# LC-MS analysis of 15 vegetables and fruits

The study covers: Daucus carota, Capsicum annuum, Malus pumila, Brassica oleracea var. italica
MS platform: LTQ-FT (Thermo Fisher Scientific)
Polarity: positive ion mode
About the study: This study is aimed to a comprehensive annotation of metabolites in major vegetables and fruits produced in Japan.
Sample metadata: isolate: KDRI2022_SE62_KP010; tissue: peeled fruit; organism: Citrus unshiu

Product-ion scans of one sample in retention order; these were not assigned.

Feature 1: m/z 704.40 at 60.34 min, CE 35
514.17 ... 2.0; 532.32 ... 1.6; 573.33 ... 1.3; 591.26 ... 3.9
615.32 ... 1.6; 642.39 ... 2.8; 659.33 ... 2.9; 660.34 ... 1.6
668.39 ... 39.0; 669.37 ... 16.4; 676.30 ... 8.1; 677.45 ... 2.3
686.32 ... 100.0; 687.34 ... 35.8

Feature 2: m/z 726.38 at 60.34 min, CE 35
620.44 ... 3.5; 638.47 ... 8.6; 639.58 ... 1.3; 654.46 ... 12.9
655.62 ... 1.4; 664.48 ... 12.1; 665.49 ... 1.8; 682.44 ... 100.0
683.46 ... 14.4; 690.50 ... 1.6; 698.42 ... 28.7; 699.50 ... 4.4
708.43 ... 49.7; 709.44 ... 8.5

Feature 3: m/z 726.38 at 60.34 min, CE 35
620.45 ... 2.9; 638.50 ... 7.5; 639.46 ... 3.3; 654.37 ... 11.6
655.47 ... 4.5; 664.44 ... 12.6; 665.48 ... 4.5; 682.44 ... 100.0
683.46 ... 36.0; 684.48 ... 3.5; 698.46 ... 29.3; 699.50 ... 11.9
708.46 ... 52.2; 709.44 ... 20.2

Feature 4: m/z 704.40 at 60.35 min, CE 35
515.23 ... 1.6; 592.31 ... 3.0; 643.35 ... 2.1; 660.35 ... 2.1
669.37 ... 39.4; 670.39 ... 8.7; 677.31 ... 7.4; 678.40 ... 1.4
687.36 ... 100.0; 688.39 ... 20.5

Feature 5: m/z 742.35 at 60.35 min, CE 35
636.42 ... 3.7; 654.40 ... 3.4; 670.39 ... 10.0; 671.44 ... 2.0
680.38 ... 12.6; 681.43 ... 1.5; 698.38 ... 100.0; 699.48 ... 9.6
714.42 ... 28.3; 715.38 ... 4.1; 724.41 ... 49.1; 725.44 ... 5.9

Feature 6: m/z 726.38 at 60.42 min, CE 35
620.46 ... 3.6; 638.42 ... 8.8; 639.49 ... 2.4; 654.56 ... 9.1
655.56 ... 4.5; 664.47 ... 14.7; 665.55 ... 4.5; 682.45 ... 100.0
683.49 ... 38.5; 684.48 ... 2.9; 698.49 ... 30.1; 699.55 ... 10.9
708.44 ... 48.1; 709.50 ... 22.0

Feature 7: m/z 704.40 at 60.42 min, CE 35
515.26 ... 1.0; 533.32 ... 1.3; 574.32 ... 1.1; 592.32 ... 2.7
643.35 ... 1.9; 659.35 ... 1.1; 660.38 ... 2.1; 661.30 ... 1.2
669.34 ... 39.5; 670.39 ... 10.4; 677.33 ... 6.2; 678.42 ... 1.5
687.33 ... 100.0; 688.38 ... 22.2

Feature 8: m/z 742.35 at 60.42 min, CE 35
463.10 ... 1.3; 595.40 ... 1.3; 636.44 ... 3.4; 654.30 ... 4.4
670.39 ... 9.9; 671.45 ... 1.8; 680.40 ... 13.0; 696.41 ... 1.3
698.39 ... 100.0; 699.45 ... 10.4; 714.44 ... 28.3; 715.51 ... 3.5
724.40 ... 42.7; 725.54 ... 4.9

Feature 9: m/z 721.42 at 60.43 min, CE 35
513.65 ... 46.7; 531.62 ... 41.2; 545.24 ... 47.1; 561.48 ... 34.4
578.33 ... 42.4; 591.02 ... 29.9; 647.50 ... 35.4; 659.87 ... 68.7
666.12 ... 50.1; 671.67 ... 38.2; 675.23 ... 100.0; 702.91 ... 69.6
703.52 ... 41.0; 704.59 ... 69.4

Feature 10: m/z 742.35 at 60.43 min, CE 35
636.28 ... 4.0; 654.42 ... 6.2; 670.40 ... 11.8; 671.48 ... 5.3
680.39 ... 12.3; 681.42 ... 4.8; 698.44 ... 100.0; 699.43 ... 39.7
700.51 ... 5.8; 714.46 ... 33.3; 715.46 ... 15.7; 716.35 ... 2.1
724.45 ... 49.0; 725.49 ... 15.1

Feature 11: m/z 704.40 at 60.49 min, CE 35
592.31 ... 2.6; 616.31 ... 1.3; 642.21 ... 1.1; 643.37 ... 2.8
652.34 ... 1.2; 659.20 ... 1.3; 660.32 ... 2.1; 661.31 ... 1.3
669.35 ... 39.5; 670.32 ... 10.8; 677.35 ... 7.0; 678.44 ... 1.8
687.34 ... 100.0; 688.35 ... 24.1

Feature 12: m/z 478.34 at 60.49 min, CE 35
188.10 ... 1.4; 206.11 ... 3.6; 224.16 ... 7.6; 280.35 ... 5.4
298.31 ... 5.8; 316.28 ... 100.0; 340.35 ... 2.7; 358.39 ... 5.9
424.41 ... 1.8; 442.42 ... 5.9; 460.30 ... 10.2

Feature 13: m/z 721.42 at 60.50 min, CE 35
295.51 ... 51.7; 451.39 ... 34.5; 472.99 ... 38.2; 569.95 ... 62.3
575.35 ... 60.4; 578.32 ... 100.0; 599.41 ... 33.5; 631.64 ... 45.4
640.39 ... 47.1; 645.55 ... 73.4; 662.30 ... 35.1; 685.36 ... 59.8
703.13 ... 96.3; 704.36 ... 62.7

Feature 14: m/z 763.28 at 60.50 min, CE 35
327.00 ... 5.4; 341.30 ... 5.6; 349.72 ... 9.0; 372.08 ... 100.0
437.27 ... 4.9; 515.30 ... 12.5; 638.21 ... 18.1; 674.54 ... 5.6
703.14 ... 5.2; 704.35 ... 9.5; 718.28 ... 9.4; 741.90 ... 6.1
744.66 ... 20.9; 745.47 ... 7.4

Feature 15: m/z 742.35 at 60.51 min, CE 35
636.35 ... 4.4; 654.41 ... 3.4; 655.54 ... 2.6; 670.38 ... 8.9
680.44 ... 10.0; 681.34 ... 3.9; 698.37 ... 100.0; 699.40 ... 42.7
700.45 ... 4.1; 714.42 ... 30.3; 715.46 ... 12.2; 724.40 ... 43.4
725.44 ... 17.0; 726.55 ... 2.1

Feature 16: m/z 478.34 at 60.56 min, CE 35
206.07 ... 2.2; 224.13 ... 6.6; 280.30 ... 3.5; 298.36 ... 4.7
316.28 ... 100.0; 340.33 ... 1.5; 358.29 ... 5.9; 424.34 ... 2.2
442.41 ... 6.8; 460.29 ... 11.5

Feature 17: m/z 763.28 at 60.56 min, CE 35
372.03 ... 100.0; 393.51 ... 12.7; 409.00 ... 15.9; 471.12 ... 13.5
515.19 ... 13.3; 557.25 ... 14.0; 623.33 ... 13.5; 638.21 ... 69.8
671.71 ... 13.8; 674.79 ... 15.3; 685.27 ... 15.6; 718.39 ... 14.9
719.28 ... 13.8; 745.31 ... 45.3

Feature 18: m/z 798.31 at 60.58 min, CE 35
397.47 ... 35.2; 467.19 ... 28.0; 515.08 ... 59.6; 563.75 ... 40.2
607.24 ... 29.4; 609.30 ... 29.0; 695.74 ... 33.1; 709.23 ... 38.0
726.85 ... 44.3; 762.21 ... 29.4; 763.06 ... 100.0; 776.32 ... 60.4
780.12 ... 58.7; 788.88 ... 43.6

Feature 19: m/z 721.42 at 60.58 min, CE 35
417.28 ... 50.7; 451.13 ... 70.4; 473.22 ... 55.6; 479.29 ... 40.7
540.96 ... 48.0; 605.72 ... 45.9; 634.27 ... 62.7; 646.42 ... 44.0
675.42 ... 88.6; 685.07 ... 72.3; 689.83 ... 65.9; 702.46 ... 100.0
703.42 ... 80.7; 706.69 ... 43.5

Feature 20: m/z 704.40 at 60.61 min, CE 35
502.29 ... 1.1; 514.12 ... 1.8; 532.33 ... 1.3; 573.30 ... 1.4
585.28 ... 1.2; 591.33 ... 3.2; 642.47 ... 2.6; 651.32 ... 1.6
658.19 ... 1.4; 659.35 ... 2.6; 668.31 ... 43.8; 669.26 ... 1.5
676.31 ... 7.5; 686.33 ... 100.0

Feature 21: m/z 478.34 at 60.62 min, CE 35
206.13 ... 3.0; 224.09 ... 8.8; 280.26 ... 4.6; 298.26 ... 6.3
316.25 ... 100.0; 340.30 ... 2.5; 358.30 ... 5.6; 394.37 ... 1.5
424.45 ... 2.9; 441.89 ... 1.1; 442.50 ... 4.2; 460.33 ... 12.3

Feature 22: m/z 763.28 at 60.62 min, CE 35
371.84 ... 100.0; 409.17 ... 20.3; 411.04 ... 19.3; 455.27 ... 15.3
515.31 ... 22.3; 541.25 ... 18.6; 605.18 ... 21.4; 618.55 ... 35.1
624.95 ... 20.5; 681.73 ... 26.1; 705.31 ... 15.8; 717.20 ... 21.4
718.37 ... 30.2; 744.77 ... 50.4

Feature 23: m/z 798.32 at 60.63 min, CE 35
349.18 ... 26.0; 454.91 ... 23.5; 515.10 ... 100.0; 533.51 ... 33.7
560.98 ... 50.1; 613.36 ... 20.0; 641.83 ... 24.4; 667.07 ... 32.6
676.68 ... 18.8; 721.65 ... 36.4; 724.47 ... 24.5; 761.81 ... 40.2
762.84 ... 28.8; 779.28 ... 19.8

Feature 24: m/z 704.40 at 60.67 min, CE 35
514.25 ... 1.3; 532.30 ... 1.7; 591.32 ... 4.7; 615.29 ... 2.0
641.08 ... 1.1; 642.31 ... 2.8; 651.21 ... 1.2; 658.31 ... 1.3
659.27 ... 3.1; 668.35 ... 44.9; 669.34 ... 1.1; 676.27 ... 7.7
686.31 ... 100.0

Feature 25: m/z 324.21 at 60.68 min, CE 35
212.12 ... 3.3; 264.20 ... 1.1; 268.15 ... 100.0; 306.13 ... 2.6

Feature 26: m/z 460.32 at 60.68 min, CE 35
245.12 ... 1.1; 262.23 ... 37.5; 264.33 ... 3.7; 280.33 ... 35.6
298.19 ... 8.8; 411.79 ... 1.0; 424.40 ... 5.7; 442.28 ... 100.0

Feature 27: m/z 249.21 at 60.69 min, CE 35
100.88 ... 7.4; 114.87 ... 33.9; 116.94 ... 16.7; 158.97 ... 2.8
172.96 ... 100.0; 174.86 ... 10.7; 189.11 ... 5.1; 190.89 ... 3.7
193.00 ... 4.1; 203.04 ... 4.0; 205.02 ... 4.4; 206.98 ... 5.7
221.12 ... 5.5; 231.08 ... 26.6

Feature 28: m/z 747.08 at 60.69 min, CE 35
473.55 ... 23.4; 539.07 ... 30.0; 542.93 ... 19.8; 555.61 ... 26.3
597.57 ... 36.4; 599.03 ... 21.4; 657.43 ... 24.3; 658.11 ... 29.5
669.55 ... 43.4; 671.02 ... 24.7; 710.20 ... 68.6; 711.19 ... 37.6
728.35 ... 84.6; 729.45 ... 100.0

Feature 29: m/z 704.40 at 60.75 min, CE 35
514.21 ... 3.0; 532.30 ... 1.2; 591.25 ... 3.3; 603.47 ... 1.3
615.28 ... 2.3; 641.25 ... 1.2; 642.42 ... 2.7; 651.24 ... 1.6
658.26 ... 1.5; 659.34 ... 2.0; 668.38 ... 44.8; 669.41 ... 1.4
676.36 ... 8.6; 686.34 ... 100.0

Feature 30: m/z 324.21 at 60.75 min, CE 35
212.10 ... 3.2; 268.18 ... 100.0; 306.13 ... 2.3

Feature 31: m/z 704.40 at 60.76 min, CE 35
532.48 ... 2.7; 591.25 ... 2.7; 592.38 ... 2.7; 642.48 ... 2.4
643.43 ... 1.9; 658.22 ... 3.1; 659.34 ... 2.5; 660.27 ... 4.9
668.38 ... 34.7; 669.43 ... 36.1; 676.27 ... 6.1; 677.19 ... 3.6
686.35 ... 100.0; 687.36 ... 74.7

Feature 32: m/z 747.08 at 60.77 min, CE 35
410.34 ... 28.5; 433.19 ... 27.9; 523.28 ... 29.3; 555.55 ... 31.0
587.77 ... 56.4; 595.16 ... 66.2; 609.02 ... 56.5; 626.60 ... 32.1
698.24 ... 31.7; 700.49 ... 39.6; 711.48 ... 42.0; 716.39 ... 34.9
729.06 ... 100.0; 746.84 ... 30.2

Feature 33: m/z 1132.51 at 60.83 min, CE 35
562.26 ... 33.9; 718.35 ... 13.4; 748.34 ... 8.4; 787.39 ... 22.4
815.39 ... 16.8; 833.37 ... 93.7; 946.33 ... 14.0; 1001.44 ... 29.9
1017.48 ... 25.5; 1033.43 ... 7.9; 1088.56 ... 14.8; 1096.45 ... 22.9
1104.53 ... 20.5; 1114.45 ... 100.0

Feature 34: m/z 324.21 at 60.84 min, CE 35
212.02 ... 2.9; 268.16 ... 100.0; 306.08 ... 2.9

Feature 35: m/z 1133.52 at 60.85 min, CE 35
562.30 ... 48.5; 718.42 ... 14.5; 815.41 ... 32.9; 833.37 ... 100.0
834.40 ... 39.7; 946.60 ... 13.7; 1001.32 ... 17.7; 1002.35 ... 19.4
1017.40 ... 25.8; 1018.41 ... 15.9; 1104.54 ... 25.5; 1105.53 ... 22.0
1114.44 ... 72.4; 1115.40 ... 64.2

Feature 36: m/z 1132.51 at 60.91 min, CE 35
562.32 ... 41.1; 718.42 ... 15.6; 787.27 ... 13.3; 815.20 ... 19.7
833.32 ... 79.0; 861.18 ... 9.7; 946.49 ... 9.3; 983.33 ... 9.9
1001.35 ... 30.8; 1017.33 ... 15.3; 1088.60 ... 14.5; 1096.50 ... 14.6
1104.49 ... 28.4; 1114.49 ... 100.0

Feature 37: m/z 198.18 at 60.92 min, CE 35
66.90 ... 25.6; 68.88 ... 36.9; 80.84 ... 43.6; 82.89 ... 100.0
92.95 ... 32.4; 94.97 ... 47.3; 96.89 ... 88.2; 99.86 ... 43.4
106.94 ... 48.5; 110.95 ... 41.7; 114.05 ... 35.7; 121.03 ... 42.4
128.02 ... 24.4; 180.04 ... 62.0

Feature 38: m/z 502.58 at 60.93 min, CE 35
182.08 ... 16.1; 192.78 ... 22.1; 287.13 ... 26.5; 304.82 ... 29.3
322.98 ... 30.9; 414.24 ... 20.3; 427.22 ... 33.6; 447.03 ... 16.4
449.22 ... 28.6; 456.38 ... 16.4; 459.36 ... 33.4; 466.92 ... 69.2
484.26 ... 100.0; 485.14 ... 50.7

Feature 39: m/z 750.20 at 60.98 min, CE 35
384.15 ... 10.9; 511.54 ... 11.5; 616.22 ... 16.0; 619.99 ... 13.8
664.37 ... 31.6; 673.60 ... 12.5; 676.55 ... 16.4; 692.06 ... 31.4
704.63 ... 10.1; 705.52 ... 23.9; 711.87 ... 23.6; 713.62 ... 12.7
722.50 ... 24.2; 732.45 ... 100.0

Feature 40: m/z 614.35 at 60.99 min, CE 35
305.34 ... 31.2; 366.26 ... 32.3; 401.37 ... 40.9; 432.86 ... 38.5
485.31 ... 38.1; 510.03 ... 32.7; 540.54 ... 30.6; 543.15 ... 46.3
568.49 ... 36.1; 570.55 ... 79.6; 586.62 ... 37.1; 596.34 ... 88.1
597.14 ... 47.2; 605.86 ... 100.0

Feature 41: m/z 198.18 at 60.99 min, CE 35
68.93 ... 43.4; 80.84 ... 45.9; 82.99 ... 100.0; 93.00 ... 40.8
94.89 ... 56.8; 96.96 ... 96.2; 99.87 ... 30.9; 107.01 ... 38.9
110.93 ... 45.1; 113.98 ... 31.9; 121.04 ... 38.0; 128.04 ... 23.2
152.08 ... 21.7; 180.05 ... 57.2

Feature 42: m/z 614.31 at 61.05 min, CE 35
349.47 ... 29.0; 390.94 ... 29.4; 426.50 ... 45.8; 481.13 ... 28.0
523.77 ... 43.9; 536.10 ... 32.4; 540.58 ... 39.9; 569.27 ... 28.4
570.58 ... 45.4; 578.19 ... 25.3; 586.75 ... 25.8; 596.25 ... 100.0
610.08 ... 38.8; 614.41 ... 32.0

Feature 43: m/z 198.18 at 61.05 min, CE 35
68.92 ... 48.1; 80.86 ... 44.6; 82.90 ... 83.7; 92.97 ... 44.0
95.00 ... 51.7; 96.92 ... 100.0; 99.87 ... 32.0; 106.89 ... 56.8
110.99 ... 37.8; 114.05 ... 29.6; 121.01 ... 58.9; 128.02 ... 30.1
152.04 ... 22.3; 180.04 ... 60.2

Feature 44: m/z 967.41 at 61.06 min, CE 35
674.66 ... 6.5; 685.46 ... 17.3; 703.04 ... 12.6; 725.21 ... 55.6
774.86 ... 30.2; 879.40 ... 31.7; 883.05 ... 6.5; 886.32 ... 17.0
898.12 ... 49.3; 903.45 ... 16.1; 907.95 ... 100.0

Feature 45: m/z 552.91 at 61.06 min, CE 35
232.22 ... 24.6; 409.10 ... 24.7; 463.41 ... 25.3; 493.39 ... 60.1
501.21 ... 26.5; 506.33 ... 29.7; 507.41 ... 36.1; 508.29 ... 27.2
509.14 ... 91.8; 534.28 ... 100.0; 534.92 ... 45.0; 535.66 ... 63.9
536.52 ... 62.7; 543.35 ... 30.5

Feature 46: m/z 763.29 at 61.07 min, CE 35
284.09 ... 45.6; 309.09 ... 28.4; 319.00 ... 31.9; 389.42 ... 34.6
393.26 ... 29.3; 488.65 ... 45.6; 548.61 ... 51.8; 662.67 ... 56.9
681.44 ... 32.3; 722.37 ... 30.8; 726.93 ... 32.4; 739.66 ... 30.8
744.76 ... 100.0; 745.48 ... 40.6

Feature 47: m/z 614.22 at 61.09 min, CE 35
209.32 ... 35.2; 341.23 ... 20.9; 365.29 ... 29.2; 393.72 ... 26.5
412.62 ... 18.5; 467.26 ... 26.0; 487.43 ... 39.6; 539.27 ... 100.0
541.59 ... 23.4; 555.45 ... 18.2; 567.93 ... 31.5; 569.92 ... 39.3
595.77 ... 46.0; 596.50 ... 36.3

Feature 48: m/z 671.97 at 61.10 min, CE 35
289.81 ... 31.5; 375.15 ... 43.3; 400.27 ... 40.2; 485.21 ... 41.8
533.59 ... 33.3; 559.00 ... 65.3; 564.60 ... 42.6; 577.85 ... 41.7
622.38 ... 39.7; 625.22 ... 58.2; 635.79 ... 100.0; 650.09 ... 52.7
653.39 ... 98.3; 654.23 ... 32.7

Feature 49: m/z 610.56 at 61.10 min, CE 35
310.30 ... 12.4; 344.45 ... 13.4; 435.66 ... 13.8; 511.95 ... 16.9
522.16 ... 15.6; 536.35 ... 40.4; 541.79 ... 17.5; 550.16 ... 31.3
560.44 ... 20.2; 567.38 ... 18.6; 578.07 ... 14.2; 592.25 ... 100.0
593.14 ... 15.0; 595.37 ... 13.1

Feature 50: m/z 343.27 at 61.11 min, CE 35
108.89 ... 1.0; 122.95 ... 1.1; 247.17 ... 1.3; 249.31 ... 1.0
255.16 ... 2.0; 269.23 ... 1.2; 285.30 ... 1.1; 297.15 ... 1.1
300.98 ... 1.9; 301.98 ... 1.1; 307.21 ... 4.4; 315.34 ... 1.9
325.20 ... 100.0; 325.98 ... 1.9

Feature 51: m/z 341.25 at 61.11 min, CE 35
109.04 ... 2.5; 121.02 ... 3.6; 122.99 ... 2.5; 135.01 ... 4.9
147.00 ... 3.2; 149.03 ... 2.7; 209.22 ... 1.9; 247.22 ... 5.8
253.34 ... 3.0; 281.22 ... 2.0; 295.25 ... 3.5; 299.18 ... 2.4
305.20 ... 3.1; 323.29 ... 100.0

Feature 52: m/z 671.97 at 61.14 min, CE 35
353.22 ... 55.3; 393.19 ... 44.1; 476.24 ... 39.3; 497.41 ... 54.8
551.31 ... 49.5; 575.00 ... 31.4; 598.36 ... 36.5; 611.51 ... 62.8
613.38 ... 52.1; 625.33 ... 28.9; 633.24 ... 44.0; 635.24 ... 30.2
637.38 ... 72.5; 653.33 ... 100.0

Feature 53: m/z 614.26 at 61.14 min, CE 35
192.18 ... 34.0; 353.92 ... 33.6; 390.66 ... 46.4; 399.18 ... 53.1
458.20 ... 35.4; 467.30 ... 67.3; 480.67 ... 54.4; 510.91 ... 100.0
540.21 ... 32.5; 568.11 ... 39.6; 569.38 ... 94.2; 578.15 ... 43.9
592.08 ... 31.9; 597.31 ... 64.6

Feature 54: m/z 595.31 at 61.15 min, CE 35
230.94 ... 5.6; 259.17 ... 33.4; 275.08 ... 2.2; 300.93 ... 5.8
321.07 ... 2.9; 383.25 ... 1.7; 386.21 ... 12.0; 414.15 ... 38.8
433.35 ... 3.0; 440.19 ... 100.0; 448.85 ... 2.2; 576.99 ... 6.5
577.70 ... 2.3; 585.82 ... 1.6

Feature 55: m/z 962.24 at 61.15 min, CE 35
445.67 ... 100.0; 481.39 ... 69.2; 532.46 ... 41.8; 617.38 ... 46.9
696.36 ... 52.8; 697.43 ... 71.3; 748.06 ... 52.7; 772.18 ... 45.2
782.39 ... 99.1; 828.19 ... 99.9; 875.07 ... 55.0; 943.56 ... 28.0

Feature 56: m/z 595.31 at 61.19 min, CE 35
231.10 ... 3.6; 259.19 ... 36.4; 275.12 ... 1.4; 295.12 ... 2.9
301.23 ... 5.6; 321.04 ... 2.6; 383.26 ... 1.7; 386.18 ... 11.3
414.19 ... 35.6; 440.30 ... 100.0; 567.23 ... 1.6; 577.33 ... 5.6

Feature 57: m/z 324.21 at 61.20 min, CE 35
212.09 ... 3.0; 268.15 ... 100.0; 306.23 ... 2.1

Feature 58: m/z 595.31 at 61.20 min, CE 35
230.92 ... 4.2; 259.04 ... 23.7; 260.05 ... 33.4; 276.11 ... 3.8
301.27 ... 4.9; 302.22 ... 3.3; 386.27 ... 6.2; 387.24 ... 10.0
414.12 ... 24.0; 415.15 ... 35.2; 440.20 ... 37.7; 441.25 ... 100.0
577.76 ... 3.5; 578.54 ... 7.8

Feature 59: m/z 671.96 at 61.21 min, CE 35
367.10 ... 27.6; 389.07 ... 41.4; 506.65 ... 70.3; 525.40 ... 26.5
537.07 ... 37.2; 540.05 ... 58.8; 557.39 ... 39.0; 597.48 ... 41.9
601.69 ... 48.4; 611.29 ... 76.0; 635.69 ... 33.5; 640.53 ... 96.2
653.18 ... 100.0; 654.26 ... 70.7

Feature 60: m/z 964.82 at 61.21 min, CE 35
399.30 ... 24.6; 480.84 ... 10.5; 542.99 ... 25.0; 634.31 ... 10.0
715.25 ... 100.0; 792.45 ... 14.9; 882.92 ... 9.2; 883.71 ... 22.1
895.84 ... 20.4; 946.47 ... 32.7
